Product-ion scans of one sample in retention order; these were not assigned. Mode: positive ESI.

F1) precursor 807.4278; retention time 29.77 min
ms2 = [
    (788.8587,59),
    (769.5825,127),
    (765.4112,41),
    (761.3345,43),
    (749.4659,51),
    (747.2615,325),
    (746.7247,251),
    (746.2244,61),
    (738.9693,50),
    (691.3760,143),
    (687.4238,45),
    (686.6282,134),
    (579.2131,592),
    (555.2205,999),
    (543.6555,39),
    (526.2522,37),
    (488.5982,41)
]

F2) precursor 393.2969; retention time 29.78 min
ms2 = [
    (375.1126,44),
    (281.1289,999)
]

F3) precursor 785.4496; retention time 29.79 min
ms2 = [
    (767.5253,142),
    (739.1479,62),
    (725.4274,41),
    (676.5277,67),
    (641.5272,60),
    (627.4511,47),
    (615.5143,48),
    (587.6085,49),
    (575.0601,31),
    (559.3840,999),
    (557.2966,35),
    (551.4171,144),
    (549.3508,38),
    (529.4741,76),
    (528.5379,45),
    (489.3412,62),
    (463.0837,36),
    (403.1839,95),
    (341.1774,35),
    (333.2955,34)
]

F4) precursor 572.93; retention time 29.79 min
ms2 = [
    (555.1736,33),
    (554.3596,38),
    (523.4420,31),
    (514.2454,31),
    (504.5620,42),
    (395.3829,39),
    (318.9557,999),
    (317.9180,240),
    (316.9162,326)
]

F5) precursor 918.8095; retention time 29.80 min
ms2 = [
    (918.8041,366),
    (901.5782,401),
    (900.9119,51),
    (889.8676,149),
    (889.0837,100),
    (859.5238,999),
    (851.4543,193),
    (845.2290,69),
    (802.8110,120),
    (783.4423,246),
    (782.6463,95),
    (772.8367,51),
    (732.8663,44),
    (722.3970,122),
    (690.0466,120),
    (662.6342,54),
    (661.4176,97),
    (639.3126,96),
    (619.3506,87),
    (603.4514,161),
    (548.9675,106),
    (443.1453,92)
]

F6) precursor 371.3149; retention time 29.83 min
ms2 = [
    (357.0465,47),
    (356.0002,194),
    (354.2337,72),
    (343.3120,33),
    (339.2371,51),
    (335.2437,36),
    (326.2540,100),
    (313.3132,66),
    (290.2855,73),
    (260.0260,999),
    (258.9773,704),
    (256.7262,130),
    (254.8789,64),
    (245.2601,34),
    (241.8777,240),
    (240.9624,207),
    (147.9907,120),
    (146.9244,629),
    (129.9981,230),
    (128.9221,632),
    (111.8662,56),
    (111.0751,214)
]

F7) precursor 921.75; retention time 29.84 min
ms2 = [
    (921.7421,999),
    (903.4514,14),
    (861.6471,130),
    (853.5574,10),
    (839.5104,9),
    (801.6016,45),
    (794.7848,6),
    (741.2877,8),
    (683.8351,12),
    (648.7627,12),
    (639.5368,46),
    (621.5732,19),
    (619.9844,16),
    (619.1606,12),
    (604.4543,7),
    (603.5291,6),
    (601.6053,22),
    (551.2632,9),
    (493.2784,8),
    (380.9803,9),
    (319.3205,7)
]

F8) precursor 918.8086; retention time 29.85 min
ms2 = [
    (900.3939,226),
    (882.2661,132),
    (876.4100,262),
    (858.7017,729),
    (850.6865,999),
    (832.3616,212),
    (802.4285,906),
    (800.3815,432),
    (798.1968,275),
    (782.2418,420),
    (781.3125,431),
    (780.7671,239),
    (744.6512,132),
    (680.2446,118),
    (676.1829,566),
    (665.4447,117),
    (661.7817,676),
    (660.8692,199),
    (641.4913,245),
    (610.6575,197),
    (397.2822,215),
    (337.1611,165)
]

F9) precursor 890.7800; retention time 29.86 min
ms2 = [
    (873.3089,194),
    (871.9606,429),
    (847.8745,419),
    (830.9590,896),
    (829.8901,999),
    (812.7811,449),
    (786.8644,538),
    (754.8754,252),
    (754.0486,137),
    (753.5294,213),
    (750.0960,514),
    (732.5485,720),
    (722.4445,217),
    (710.3598,426),
    (676.8160,559),
    (634.0508,318),
    (631.4539,165),
    (618.5386,132),
    (606.0388,472),
    (539.5833,90),
    (443.0754,992)
]

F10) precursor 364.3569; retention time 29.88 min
ms2 = [
    (323.2669,45),
    (322.3944,85),
    (294.0829,100),
    (282.3029,999),
    (280.2716,102),
    (266.1937,83),
    (264.9188,35),
    (252.2715,96),
    (247.2685,355),
    (238.2418,185),
    (224.9055,39),
    (224.1311,64),
    (210.0429,117),
    (196.0367,132),
    (182.2170,57),
    (168.0548,76),
    (163.1228,44),
    (149.1822,39),
    (142.1365,41),
    (138.9807,69),
    (135.0489,72),
    (127.9831,62)
]

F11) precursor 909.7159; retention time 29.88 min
ms2 = [
    (850.8839,142),
    (849.4913,798),
    (838.2248,125),
    (796.5787,173),
    (789.4185,244),
    (783.2219,106),
    (772.1966,78),
    (734.6450,174),
    (654.6149,94),
    (653.5914,416),
    (640.5087,162),
    (613.5170,999),
    (568.5868,84),
    (467.5060,125),
    (319.3202,113)
]

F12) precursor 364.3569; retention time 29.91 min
ms2 = [
    (364.3580,414),
    (308.2212,140),
    (294.1699,117),
    (284.2981,123),
    (283.2784,443),
    (282.1617,999),
    (280.2391,215),
    (267.2352,70),
    (266.1651,201),
    (252.2142,87),
    (248.1066,102),
    (247.2532,340),
    (239.2419,67),
    (238.2864,121),
    (210.1546,165),
    (196.1293,229),
    (182.0102,85),
    (177.0865,71),
    (168.2058,67),
    (163.1093,86),
    (151.0914,68),
    (149.0978,93)
]

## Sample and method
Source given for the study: sea water
Acquired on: TSQ Vantage (Thermo Scientific)
This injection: method: reverse phase LC, TSQ Vantage SRM, ESI; material: surface seawater; setting: coastal bay, surface water
Project: MetaboLights MTBLS293 - GNPS Metabolites from surface seawater collected in Narragansett Bay
